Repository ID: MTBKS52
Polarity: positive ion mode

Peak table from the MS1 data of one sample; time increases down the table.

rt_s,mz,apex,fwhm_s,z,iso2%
933,717.691,1.2e1,5,-,-
933,606.591,4.5e1,9,-,-
933,540.549,4.1e1,4,-,-
933,624.633,3.3e1,9,-,-
933,565.546,2.4e1,7,-,-
933,718.712,2.1e1,4,-,-
933,528.529,1.3e1,4,-,-
934,510.498,4.1e1,9,-,-
934,636.628,3.5e1,8,-,-
934,574.523,3.5e1,8,-,-
934,656.608,2.3e1,6,-,-
934,618.579,4.0e1,3,-,-
934,630.592,3.0e1,5,-,-
934,577.535,2.9e1,4,-,-
934,103.958,2.3e1,25,-,-
935,576.540,4.5e1,6,-,-
935,625.650,2.5e1,4,-,-
935,539.531,2.5e1,8,-,-
935,663.647,2.0e1,3,-,-
935,704.704,1.7e1,4,-,-
935,706.708,1.7e1,4,-,-
935,102.129,1.6e1,7,-,-
935,424.357,1.5e1,3,-,-
935,584.512,2.0e1,3,-,-
935,570.448,1.4e1,5,-,-
936,605.578,3.7e1,4,-,-
936,648.631,3.7e1,6,-,-
936,591.555,3.6e1,8,-,-
936,662.654,3.1e1,4,-,-
936,563.526,2.9e1,20,-,-
936,138.979,2.7e1,5,-,-
936,651.663,2.6e1,3,-,-
936,644.600,2.6e1,4,-,-
936,539.531,2.5e1,8,-,-
936,647.626,2.2e1,3,-,-
936,313.903,1.0e1,4,-,-
936,620.605,5.4e1,6,-,-
936,245.877,4.2e1,5,-,-
936,674.660,2.6e1,10,-,-
936,514.522,1.8e1,5,-,-
936,357.262,1.6e1,12,-,-
937,632.600,4.5e1,8,-,-
937,579.569,4.1e1,10,-,-
937,610.622,3.9e1,3,-,-
937,658.626,3.1e1,7,-,-
937,577.553,3.0e1,6,-,-
937,549.508,3.0e1,5,-,-
937,635.631,2.6e1,4,-,-
937,623.611,2.3e1,3,-,-
937,687.651,2.1e1,6,-,-
937,535.486,2.3e1,5,-,-
937,532.477,2.3e1,5,-,-
937,114.017,1.8e1,5,-,-
937,140.956,1.4e1,4,-,-
937,693.702,1.4e1,5,-,-
937,167.989,1.1e1,7,-,-
938,590.554,4.6e1,7,-,-
938,608.604,4.4e1,13,-,-
938,165.993,2.8e1,2,-,-
938,542.445,1.0e1,5,-,-
938,593.568,3.0e1,13,-,-
938,525.511,2.6e1,4,-,-
938,698.628,2.0e1,5,-,-
939,618.588,4.7e1,6,-,-
939,692.679,2.0e1,3,-,-
939,702.673,1.8e1,4,-,-
939,102.130,1.6e1,3,-,-
939,620.598,4.9e1,5,-,-
939,510.493,4.9e1,6,-,-
939,522.494,4.4e1,13,-,-
939,664.659,3.8e1,8,-,-
939,526.528,3.5e1,7,1,-
939,648.617,3.4e1,5,-,-
939,482.463,2.4e1,4,-,-
940,534.498,3.4e1,6,-,-
940,518.469,2.8e1,4,-,-
940,576.534,5.1e1,3,-,-
940,646.622,3.8e1,4,-,-
940,560.513,3.5e1,4,-,-
940,660.621,3.5e1,5,-,-
940,535.501,2.7e1,3,-,-
940,138.982,2.5e1,4,-,-
940,794.558,2.2e1,5,-,-
940,573.512,1.9e1,6,-,-
940,149.019,1.0e1,5,-,-
941,630.579,4.1e1,6,-,-
941,241.889,1.6e1,4,-,-
941,506.469,1.6e1,7,-,-
941,497.484,1.6e1,5,-,-
941,182.962,5.4e1,16,-,-
941,624.624,3.5e1,6,-,-
941,660.639,3.4e1,5,-,-
941,579.560,3.4e1,5,-,-
941,498.487,2.6e1,5,-,-
941,603.567,2.5e1,4,-,-
941,453.772,1.7e1,7,-,-
942,223.990,3.5e1,9,-,-
942,679.683,2.1e1,4,-,-
942,497.484,1.6e1,5,-,-
942,528.537,1.5e1,3,-,-
942,545.484,1.2e1,4,-,-
942,614.560,3.2e1,14,-,-
942,539.525,2.5e1,4,-,-
942,628.564,2.1e1,4,-,-
942,105.956,1.1e1,9,-,-
943,602.558,4.0e1,15,-,-
943,688.659,2.7e1,10,-,-
943,619.584,2.7e1,8,-,-
943,569.578,2.4e1,5,-,-
943,663.667,1.6e1,4,-,-
943,604.567,5.2e1,6,-,-
943,574.523,3.8e1,7,-,-
943,674.648,3.1e1,13,-,-
943,656.579,2.4e1,4,-,-
943,542.552,2.0e1,4,-,-
943,547.505,1.7e1,3,-,-
944,582.596,3.9e1,8,-,-
944,165.993,2.6e1,3,-,-
944,430.410,2.1e1,4,-,-
944,453.790,1.7e1,4,-,-
944,473.339,1.0e1,5,-,-
944,713.660,9.1e0,5,-,-
944,644.607,3.2e1,5,-,-
944,615.544,2.7e1,6,-,-
945,625.630,3.0e1,9,-,-
945,630.596,2.7e1,6,-,-
945,675.668,1.8e1,5,-,-
945,616.564,4.3e1,9,-,-
945,676.662,3.7e1,9,-,-
945,284.910,2.5e1,8,-,-
945,535.493,2.2e1,6,-,-
946,580.568,5.5e1,3,-,-
946,591.569,3.4e1,6,-,-
946,482.468,2.5e1,6,-,-
946,525.516,2.5e1,5,-,-
946,492.453,1.7e1,7,-,-
946,540.545,5.3e1,13,-,-
946,577.543,3.0e1,5,-,-
946,549.523,2.8e1,4,-,-
946,399.302,1.7e1,6,-,-
946,480.453,1.7e1,4,-,-
946,445.309,1.5e1,3,-,-
946,557.465,1.3e1,7,-,-
946,100.955,1.2e1,10,-,-
947,624.629,3.8e1,4,-,-
947,595.586,3.3e1,8,-,-
947,676.682,3.3e1,8,-,-
947,413.261,1.8e1,4,-,-
947,380.334,1.6e1,3,-,-
947,677.504,1.0e1,3,-,-
947,929.227,9.1e0,5,-,-
947,638.647,4.4e1,8,-,-
947,510.501,3.8e1,8,1,-
947,508.483,3.4e1,3,-,-
947,537.519,3.4e1,5,-,-
947,146.978,2.9e1,9,-,-
947,690.691,2.8e1,6,-,-
947,686.643,2.4e1,8,-,-
947,558.499,2.0e1,4,-,-
948,560.517,3.3e1,4,-,-
948,715.188,2.6e1,6,-,-
948,626.638,2.5e1,4,-,-
948,112.084,2.1e1,5,-,-
948,790.600,8.1e0,4,-,-
948,634.616,5.1e1,12,1,-
948,508.492,3.0e1,5,-,-
948,603.567,2.7e1,5,-,-
948,541.536,1.9e1,3,-,-
949,597.622,2.7e1,4,-,-
949,530.466,1.8e1,4,-,-
949,562.531,5.3e1,19,-,-
949,602.562,3.7e1,5,-,-
949,553.547,3.3e1,8,-,-
949,581.563,3.0e1,4,-,-
949,652.656,3.0e1,3,-,-
949,623.622,2.9e1,6,-,-
949,631.598,2.4e1,4,-,-
949,506.460,2.3e1,8,-,-
950,146.983,3.7e1,5,-,-
950,245.878,3.2e1,6,-,-
950,637.631,3.0e1,7,-,-
950,186.977,2.8e1,7,-,-
950,556.576,2.3e1,6,-,-
950,715.198,1.8e1,7,-,-
950,102.126,1.5e1,6,-,-
950,452.402,1.4e1,5,-,-
950,397.210,5.2e1,3,-,-
950,582.595,4.7e1,8,-,-
950,534.501,4.5e1,5,1,-
950,112.518,3.9e1,11,-,-
950,569.571,2.6e1,5,-,-
950,544.484,2.0e1,3,-,-
950,661.652,2.0e1,5,-,-
950,112.089,1.8e1,10,-,-
950,730.572,1.6e1,5,-,-
950,171.150,1.2e1,4,-,-
951,520.483,3.5e1,10,1,-
951,560.508,3.4e1,6,-,-
951,396.224,3.0e1,3,-,-
951,633.618,2.4e1,5,-,-
